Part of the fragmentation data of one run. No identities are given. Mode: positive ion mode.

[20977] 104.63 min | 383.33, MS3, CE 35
# Mass,Abund
109.052,27
123.073,16
124.696,7
137.073,26
154.977,6
193.310,9
211.117,100
221.898,8
239.288,17
265.495,14

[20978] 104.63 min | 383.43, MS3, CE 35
# Mass,Abund
111.154,5
121.300,8
123.148,30
124.907,17
136.951,27
142.937,16
151.213,19
210.652,5
211.266,14
220.897,16
238.659,75
239.303,100
257.221,23
292.379,6
313.588,7

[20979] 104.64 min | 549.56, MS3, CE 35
# Mass,Abund
191.045,21
219.320,63
237.306,41
239.187,32
313.451,100
330.029,8
401.823,8
438.029,7
451.724,4

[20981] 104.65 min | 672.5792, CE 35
# Mass,Abund
245.305,6
299.886,4
356.344,5
370.261,4
381.435,4
383.441,13
384.461,14
397.258,13
398.400,55
399.493,12
464.701,5
467.364,16
494.516,22
495.511,5
565.595,20
566.490,84
567.663,54
594.815,8
595.774,7
622.685,4
623.534,13
626.873,6
636.552,11
637.297,7
654.123,83
655.309,100

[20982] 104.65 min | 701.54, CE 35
# Mass,Abund
293.275,23
319.278,25
383.306,7
419.488,36
445.438,28
473.397,9
549.628,4
585.673,14
613.587,100
682.967,6

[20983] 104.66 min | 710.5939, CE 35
# Mass,Abund
383.445,27
397.335,37
409.445,36
411.467,4
423.390,30
563.448,14
591.598,100
679.240,16

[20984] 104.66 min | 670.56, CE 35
# Mass,Abund
369.300,10
383.331,38
397.384,47
463.403,5
493.424,31
565.609,100
652.413,13
653.085,48

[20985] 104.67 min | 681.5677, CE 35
# Mass,Abund
299.282,26
324.838,25
383.263,45
411.322,100
425.515,37
439.305,92
442.732,20
453.482,28
457.176,33
465.659,21
467.485,51
481.476,62
495.585,78
513.297,51
537.733,26
548.625,20
562.873,22
565.672,25
575.871,30
592.960,37
593.579,36
611.558,25
621.070,26
637.264,21
646.473,23
647.464,21
650.376,29
663.347,49

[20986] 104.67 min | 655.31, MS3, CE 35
# Mass,Abund
221.182,16
225.190,13
251.474,33
313.047,42
328.965,34
373.316,36
486.995,19
506.080,22
551.101,31
551.711,37
625.159,100

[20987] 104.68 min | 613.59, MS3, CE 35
# Mass,Abund
263.366,9
275.194,25
293.273,50
295.242,31
319.336,71
333.234,100
359.045,5
441.128,22
557.488,73
569.836,5

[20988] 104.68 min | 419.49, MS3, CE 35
# Mass,Abund
210.836,13
237.146,11
263.567,9
275.267,100
291.337,12
293.232,29
363.030,18

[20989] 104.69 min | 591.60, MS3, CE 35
# Mass,Abund
169.132,27
172.878,37
189.358,11
205.153,14
217.210,100
235.217,23
243.011,21
253.357,17
261.008,83
279.408,78
285.580,8
327.309,22
373.559,14
499.778,10
554.465,25

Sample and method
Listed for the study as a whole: food metagenome, blank sample
Mass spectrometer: LTQ-FT (Thermo Fisher Scientific)
Sample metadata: organism: food metagenome; food: Cheese (Parmesan)
Project: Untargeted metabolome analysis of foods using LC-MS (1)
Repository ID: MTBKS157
